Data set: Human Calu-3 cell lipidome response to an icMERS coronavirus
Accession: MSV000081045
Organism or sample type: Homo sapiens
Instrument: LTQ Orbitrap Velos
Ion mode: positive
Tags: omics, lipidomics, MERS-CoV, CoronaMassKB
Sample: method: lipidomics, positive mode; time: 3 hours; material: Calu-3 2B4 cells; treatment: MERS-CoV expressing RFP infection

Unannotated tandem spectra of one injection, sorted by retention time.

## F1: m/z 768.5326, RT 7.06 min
#m/z (Th),Intensity
205.908,267
241.927,391
361.127,298
425.399,325
465.234,927
485.198,908
546.558,349
670.465,999
744.969,323
747.080,398

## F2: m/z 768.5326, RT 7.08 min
#m/z (Th),Intensity
393.402,367
465.306,999
485.294,297
505.230,197
627.659,246
670.623,820
708.099,193
709.224,202
751.607,795
756.932,200

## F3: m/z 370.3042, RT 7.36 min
#m/z (Th),Intensity
123.116,61
128.955,66
191.142,52
332.220,66
334.234,999
343.048,50
346.315,59

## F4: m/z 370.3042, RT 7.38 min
#m/z (Th),Intensity
285.153,69
294.358,56
310.220,84
311.029,51
312.310,84
328.981,220
332.252,63
334.300,999
352.170,287
353.212,174

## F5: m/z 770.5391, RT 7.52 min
#m/z (Th),Intensity
363.234,280
466.308,358
486.350,229
673.476,247
710.223,265
712.399,339
738.500,332
752.213,757
753.378,999
759.965,529

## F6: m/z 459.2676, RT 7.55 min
#m/z (Th),Intensity
291.133,188
305.113,161
309.386,278
374.155,231
377.443,351
401.279,158
403.199,999
441.420,368
442.259,459
459.267,634

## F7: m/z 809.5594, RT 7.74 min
#m/z (Th),Intensity
207.963,188
433.237,245
434.222,999
603.825,203
625.786,227
723.687,413
765.382,154
766.359,306
791.142,224
809.552,441

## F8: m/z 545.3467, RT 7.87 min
#m/z (Th),Intensity
170.069,442
376.241,999
429.301,246
460.151,188
463.297,185
485.229,455
487.458,361
501.392,289
527.194,576
528.134,567

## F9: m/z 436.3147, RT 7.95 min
#m/z (Th),Intensity
351.194,54
376.360,341
377.335,999
378.244,175
380.273,59
392.862,51
400.418,79
401.295,49
418.229,220
419.365,197

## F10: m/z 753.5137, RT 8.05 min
#m/z (Th),Intensity
164.880,41
376.258,574
377.261,999
378.265,609
406.152,44
644.436,41
707.452,42

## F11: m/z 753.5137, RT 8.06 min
#m/z (Th),Intensity
376.291,559
377.293,999
378.283,592

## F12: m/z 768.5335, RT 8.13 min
#m/z (Th),Intensity
376.345,901
393.289,999
433.026,119
465.363,270
485.341,191
667.624,120
670.608,394
683.296,200
750.344,326
751.565,628

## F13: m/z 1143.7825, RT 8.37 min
#m/z (Th),Intensity
538.313,319
801.346,270
1015.383,263
1022.372,259
1033.713,251
1058.603,283
1064.550,275
1100.396,578
1113.075,421
1121.413,999

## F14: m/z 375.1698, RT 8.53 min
#m/z (Th),Intensity
263.011,43
293.165,161
302.145,83
319.089,999
358.241,140

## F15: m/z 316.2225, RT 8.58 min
#m/z (Th),Intensity
206.114,91
246.155,100
258.197,41
280.338,160
281.238,41
298.219,999
299.184,185
316.227,848

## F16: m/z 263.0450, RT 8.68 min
#m/z (Th),Intensity
113.012,67
141.001,842
148.976,91
165.117,89
189.111,115
203.089,85
217.173,122
235.219,99
244.096,95
245.150,999

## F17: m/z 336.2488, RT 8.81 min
#m/z (Th),Intensity
222.213,41
224.236,131
252.175,107
273.305,51
300.197,69
318.231,999
319.221,120

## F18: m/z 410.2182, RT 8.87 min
#m/z (Th),Intensity
156.123,124
326.198,104
327.207,348
336.224,247
350.256,280
374.224,113
375.208,140
391.688,272
392.408,999
393.252,422

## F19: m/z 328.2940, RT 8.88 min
#m/z (Th),Intensity
98.984,460
105.033,680
106.036,271
179.104,999
180.108,765
206.089,541
226.885,512
240.164,403
256.198,238
311.234,341

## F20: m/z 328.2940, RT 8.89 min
#m/z (Th),Intensity
205.135,156
206.063,295
240.211,247
251.105,233
252.971,326
268.079,215
283.282,152
292.140,154
310.268,999
311.328,730

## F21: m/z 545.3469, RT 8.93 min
#m/z (Th),Intensity
357.227,166
376.701,167
411.254,171
451.406,333
460.194,376
485.344,712
487.485,363
501.469,326
527.400,999
528.395,431

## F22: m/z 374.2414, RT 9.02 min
#m/z (Th),Intensity
128.953,18
275.221,5
314.147,7
314.170,6
318.206,6
319.108,8
357.137,8
374.242,999

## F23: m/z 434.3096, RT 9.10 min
#m/z (Th),Intensity
98.984,222
164.921,339
229.102,114
244.996,207
291.814,120
299.157,118
333.134,155
369.077,137
376.258,999
416.286,224

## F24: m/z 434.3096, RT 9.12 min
#m/z (Th),Intensity
164.967,173
322.879,314
374.280,190
376.330,764
377.217,176
378.208,389
391.054,147
402.348,164
416.271,999
417.274,622

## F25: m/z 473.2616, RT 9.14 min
#m/z (Th),Intensity
353.212,126
413.197,159
414.093,112
415.488,113
417.245,215
428.927,180
437.322,123
438.155,157
455.402,618
456.239,999

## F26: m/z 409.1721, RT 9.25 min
#m/z (Th),Intensity
295.369,113
327.311,136
336.206,204
349.303,203
351.173,153
367.230,123
390.409,211
391.418,999
392.325,735
394.340,825

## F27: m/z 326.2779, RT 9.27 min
#m/z (Th),Intensity
105.033,645
121.133,219
157.947,192
164.921,768
206.105,281
266.005,483
266.989,999
283.268,173
309.206,345

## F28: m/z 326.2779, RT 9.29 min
#m/z (Th),Intensity
105.015,93
175.052,110
205.014,252
206.001,98
249.051,151
251.026,457
280.174,169
290.250,190
308.199,999
309.229,720

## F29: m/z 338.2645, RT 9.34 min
#m/z (Th),Intensity
194.161,85
228.208,188
240.033,82
269.196,133
277.143,82
278.309,136
280.206,160
303.371,261
320.309,999
321.213,554

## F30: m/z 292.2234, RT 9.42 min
#m/z (Th),Intensity
156.110,104
166.063,69
170.056,60
239.180,63
257.194,172
274.235,299
275.209,999

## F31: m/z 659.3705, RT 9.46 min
#m/z (Th),Intensity
431.321,45
432.291,60
487.315,420
488.298,999
488.957,41
616.188,79

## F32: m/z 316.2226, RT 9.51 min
#m/z (Th),Intensity
206.224,136
246.126,64
258.152,25
280.301,62
298.235,493
299.144,60
316.226,999

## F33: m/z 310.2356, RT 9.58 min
#m/z (Th),Intensity
127.111,74
128.953,107
149.096,100
247.205,466
265.215,169
275.200,586
278.247,78
292.227,149
293.210,989
310.234,999

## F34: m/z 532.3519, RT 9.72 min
#m/z (Th),Intensity
431.262,209
487.351,999
514.337,43
515.324,61

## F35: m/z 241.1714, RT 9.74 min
#m/z (Th),Intensity
100.051,999
159.077,83
169.090,190
171.106,95
181.172,84
185.156,102
199.119,54
205.237,191
223.154,501
224.268,71

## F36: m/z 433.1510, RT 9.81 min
#m/z (Th),Intensity
215.077,125
223.003,123
244.930,141
271.190,43
279.047,324
321.008,411
335.143,117
376.392,41
377.092,999
415.375,49

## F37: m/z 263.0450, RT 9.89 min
#m/z (Th),Intensity
123.068,81
141.042,418
149.064,144
165.052,62
177.094,71
203.189,63
205.061,68
217.133,83
244.203,350
245.173,999

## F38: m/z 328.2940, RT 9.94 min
#m/z (Th),Intensity
105.033,765
106.036,308
149.059,169
171.041,96
226.884,109
249.090,341
250.094,999
256.199,304
292.223,127
310.127,105

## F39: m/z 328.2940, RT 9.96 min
#m/z (Th),Intensity
104.963,160
208.115,253
250.111,398
251.086,216
253.076,312
255.301,180
256.241,834
292.236,283
310.253,999
311.308,450

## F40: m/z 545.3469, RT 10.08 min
#m/z (Th),Intensity
322.106,173
323.102,570
333.097,372
364.076,133
404.193,111
446.151,500
510.274,247
511.268,999
533.271,108
545.351,437

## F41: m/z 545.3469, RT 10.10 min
#m/z (Th),Intensity
404.317,600
446.240,999
460.217,328
485.269,932
487.301,387
501.160,363
511.379,893
512.377,419
527.304,597
528.255,574

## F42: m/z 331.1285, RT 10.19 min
#m/z (Th),Intensity
174.948,759
181.041,72
227.103,111
231.044,440
270.252,46
271.202,99
275.052,999
313.262,188

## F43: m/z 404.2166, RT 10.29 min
#m/z (Th),Intensity
318.268,144
320.304,172
332.202,286
344.305,310
345.375,276
369.396,152
376.455,179
386.298,999
387.255,834
395.457,170

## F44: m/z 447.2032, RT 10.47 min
#m/z (Th),Intensity
165.031,81
241.061,29
297.124,50
353.186,464
391.142,244
413.304,50
430.330,51
447.204,999

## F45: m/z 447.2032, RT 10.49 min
#m/z (Th),Intensity
141.069,135
289.095,190
349.405,51
353.199,714
354.303,54
391.164,999
392.201,97
429.259,111
430.354,571
431.098,82

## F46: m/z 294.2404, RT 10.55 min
#m/z (Th),Intensity
99.080,114
121.101,99
135.116,128
151.111,120
161.132,159
179.143,387
196.169,160
259.205,216
277.215,819
294.240,999

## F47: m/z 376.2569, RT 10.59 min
#m/z (Th),Intensity
209.094,118
292.221,197
293.189,488
294.256,106
302.265,240
318.293,474
319.125,379
320.110,999
358.271,484
359.331,201

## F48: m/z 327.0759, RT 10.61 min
#m/z (Th),Intensity
105.026,180
205.076,992
207.170,40
223.029,75
237.109,56
251.027,254
267.139,44
309.179,999

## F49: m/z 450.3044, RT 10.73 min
#m/z (Th),Intensity
392.243,999
393.301,54
394.071,223
432.318,120
433.310,82

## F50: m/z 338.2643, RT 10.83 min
#m/z (Th),Intensity
222.087,23
278.146,38
279.209,23
280.343,23
292.168,34
302.229,23
303.313,47
320.218,233
321.261,154
338.269,999

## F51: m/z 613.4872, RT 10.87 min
#m/z (Th),Intensity
318.213,999
357.263,396
358.104,313
501.214,297
528.250,498
531.098,285
555.337,410
569.636,280
595.304,930
596.271,786

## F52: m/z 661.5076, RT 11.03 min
#m/z (Th),Intensity
474.427,170
522.391,999
549.425,57
587.520,49
643.547,678

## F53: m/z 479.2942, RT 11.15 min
#m/z (Th),Intensity
318.376,166
365.286,99
392.367,226
419.319,210
421.249,110
434.488,95
443.419,235
444.444,117
461.275,999
462.386,332

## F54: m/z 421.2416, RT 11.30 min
#m/z (Th),Intensity
146.981,95
221.054,41
291.193,69
321.142,128
376.258,999

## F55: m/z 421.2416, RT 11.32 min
#m/z (Th),Intensity
319.100,619
321.158,54
337.255,224
361.260,120
363.293,71
375.294,60
376.268,999
385.280,83
403.250,393
404.288,68

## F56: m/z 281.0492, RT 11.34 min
#m/z (Th),Intensity
165.125,41
170.098,46
184.136,45
245.228,394
246.238,226
262.267,63
263.256,999
264.242,522

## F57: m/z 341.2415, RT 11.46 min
#m/z (Th),Intensity
128.039,117
182.088,275
219.085,502
223.209,69
269.218,173
278.315,184
293.231,454
294.243,58
323.285,421
324.250,999

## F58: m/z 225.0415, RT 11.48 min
#m/z (Th),Intensity
95.133,89
105.070,306
123.074,113
137.161,139
165.087,136
179.191,182
189.219,131
207.163,999
208.200,109
209.102,373

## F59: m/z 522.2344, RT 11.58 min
#m/z (Th),Intensity
448.306,58
449.198,999
462.145,219
464.508,87
466.230,153
478.407,111
487.313,98
503.570,118
504.476,497
505.456,344

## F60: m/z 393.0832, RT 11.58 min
#m/z (Th),Intensity
151.015,52
163.015,114
175.015,55
207.112,65
239.046,62
308.196,304
309.199,124
337.023,999
374.242,100
393.085,507

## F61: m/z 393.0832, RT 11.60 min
#m/z (Th),Intensity
294.217,84
308.166,151
309.177,80
337.037,999
374.285,685
375.266,630
376.263,307

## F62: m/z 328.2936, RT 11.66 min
#m/z (Th),Intensity
105.033,88
145.856,54
164.919,56
195.037,54
207.117,64
226.885,199
292.224,999
308.870,50
311.237,144
326.206,153

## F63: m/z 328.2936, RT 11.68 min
#m/z (Th),Intensity
208.105,105
209.031,280
250.924,186
253.024,202
282.180,86
292.160,961
293.244,122
310.207,999
311.254,763
328.298,103

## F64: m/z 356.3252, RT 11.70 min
#m/z (Th),Intensity
149.014,167
255.222,156
297.081,104
300.180,132
318.334,216
321.322,148
322.201,130
328.315,119
338.245,999
339.264,335

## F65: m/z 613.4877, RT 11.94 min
#m/z (Th),Intensity
316.390,49
318.246,999
356.064,45
358.226,61
553.459,45
568.460,41
595.445,100
596.277,86

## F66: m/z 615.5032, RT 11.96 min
#m/z (Th),Intensity
318.249,398
319.350,154
320.209,999
502.597,131
531.240,300
556.212,226
557.345,193
580.612,200
597.283,441
598.381,304

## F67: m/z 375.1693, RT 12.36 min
#m/z (Th),Intensity
263.046,264
319.108,999
375.171,979

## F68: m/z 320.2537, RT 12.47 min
#m/z (Th),Intensity
263.084,548
264.072,999
274.323,50
301.307,60
302.270,299
303.230,237

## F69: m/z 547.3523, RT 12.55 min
#m/z (Th),Intensity
249.795,173
362.320,245
487.269,999
488.287,154
489.409,151
491.327,112
529.303,558
530.286,522
530.935,117
538.717,136

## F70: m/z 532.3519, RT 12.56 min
#m/z (Th),Intensity
319.109,47
375.171,999
431.233,698
487.296,217

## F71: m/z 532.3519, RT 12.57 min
#m/z (Th),Intensity
431.226,284
486.689,68
487.350,999
515.393,170

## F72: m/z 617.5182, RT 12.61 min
#m/z (Th),Intensity
320.304,999
532.296,198
533.245,99
545.506,146
558.813,102
559.479,454
582.521,109
599.674,286
600.502,240
605.883,127

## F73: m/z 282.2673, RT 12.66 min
#m/z (Th),Intensity
246.269,56
247.245,443
264.259,162
265.241,999

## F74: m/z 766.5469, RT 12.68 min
#m/z (Th),Intensity
319.108,253
375.171,999
431.233,120

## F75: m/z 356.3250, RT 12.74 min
#m/z (Th),Intensity
135.114,40
139.159,40
157.801,40
180.975,41
234.120,60
267.996,46
318.240,999
319.173,40

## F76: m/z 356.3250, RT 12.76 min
#m/z (Th),Intensity
233.110,94
256.182,114
284.257,103
296.185,86
297.044,45
313.232,95
318.222,999
320.237,101
338.251,531
339.255,226

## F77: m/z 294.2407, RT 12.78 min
#m/z (Th),Intensity
151.111,103
152.106,87
161.132,92
170.117,320
179.142,74
231.210,126
241.195,98
259.205,193
277.215,999
294.240,775

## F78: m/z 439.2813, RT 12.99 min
#m/z (Th),Intensity
233.216,55
383.283,53
393.399,100
403.476,67
411.375,62
421.333,999
422.384,195

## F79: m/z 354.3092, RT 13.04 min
#m/z (Th),Intensity
102.975,458
174.969,276
318.217,999
336.238,230
337.290,190

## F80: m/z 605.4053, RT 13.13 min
#m/z (Th),Intensity
265.248,104
267.320,40
509.343,61
546.455,183
547.424,999

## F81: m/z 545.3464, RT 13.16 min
#m/z (Th),Intensity
195.092,157
205.165,164
239.118,196
405.239,197
457.409,173
487.415,230
500.672,166
503.165,181
527.078,999
527.976,233

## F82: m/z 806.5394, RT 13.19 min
#m/z (Th),Intensity
320.255,560
503.876,42
509.277,999
531.262,61
719.452,117

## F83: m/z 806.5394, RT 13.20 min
#m/z (Th),Intensity
320.239,999
509.299,503
607.591,102
788.411,54

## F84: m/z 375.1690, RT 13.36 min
#m/z (Th),Intensity
263.046,452
319.108,999
375.171,604

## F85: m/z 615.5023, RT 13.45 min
#m/z (Th),Intensity
318.201,999
319.263,144
320.260,157
390.338,82
531.256,741
555.419,101
556.396,80
597.809,363
598.591,186
599.805,77

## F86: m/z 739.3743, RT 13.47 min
#m/z (Th),Intensity
252.961,362
442.155,174
531.404,232
545.427,999
547.338,151
641.551,504
682.489,136
691.462,111
721.436,273
722.445,219

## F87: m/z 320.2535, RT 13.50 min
#m/z (Th),Intensity
263.030,613
264.005,999
302.216,62

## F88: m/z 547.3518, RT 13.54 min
#m/z (Th),Intensity
249.869,64
333.255,55
449.155,53
487.292,999
488.358,97
529.376,191
530.311,111
538.594,303

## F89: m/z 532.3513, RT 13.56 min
#m/z (Th),Intensity
195.002,167
339.288,80
375.171,477
376.174,999
431.232,237
432.236,971
488.299,433

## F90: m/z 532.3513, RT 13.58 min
#m/z (Th),Intensity
431.223,65
432.227,206
487.516,157
488.331,999
516.472,47

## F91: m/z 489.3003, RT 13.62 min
#m/z (Th),Intensity
320.112,58
321.115,53
375.172,104
376.174,635
377.177,999
432.236,111
433.240,422

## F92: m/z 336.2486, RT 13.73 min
#m/z (Th),Intensity
164.048,48
165.015,96
194.082,169
206.051,631
208.099,85
220.074,999
291.210,92
318.222,686
319.247,96

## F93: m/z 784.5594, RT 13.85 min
#m/z (Th),Intensity
207.921,456
296.188,376
297.257,457
298.190,615
577.649,494
724.521,601
740.536,381
766.545,789
767.546,999
784.550,626

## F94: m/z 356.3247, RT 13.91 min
#m/z (Th),Intensity
227.101,100
256.245,271
284.297,267
296.302,236
313.339,241
318.330,364
320.381,304
338.300,999
339.303,530
341.360,109

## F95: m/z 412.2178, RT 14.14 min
#m/z (Th),Intensity
313.151,196
355.149,999
356.157,785
369.214,43
412.219,768

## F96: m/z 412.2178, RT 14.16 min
#m/z (Th),Intensity
313.121,81
355.132,332
356.145,999
357.176,58
369.185,141

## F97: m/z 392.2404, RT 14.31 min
#m/z (Th),Intensity
306.180,215
307.184,564
308.186,999
392.244,507

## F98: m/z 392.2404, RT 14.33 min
#m/z (Th),Intensity
289.218,66
290.195,194
306.192,218
307.212,728
308.212,967
309.191,114
364.297,48
374.306,999

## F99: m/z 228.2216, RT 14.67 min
#m/z (Th),Intensity
191.136,57
192.194,53
193.137,394
210.160,143
211.152,999

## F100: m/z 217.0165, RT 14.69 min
#m/z (Th),Intensity
119.047,218
129.060,186
149.059,365
155.113,711
157.062,959
161.196,161
173.053,905
174.976,445
176.013,515
199.070,999
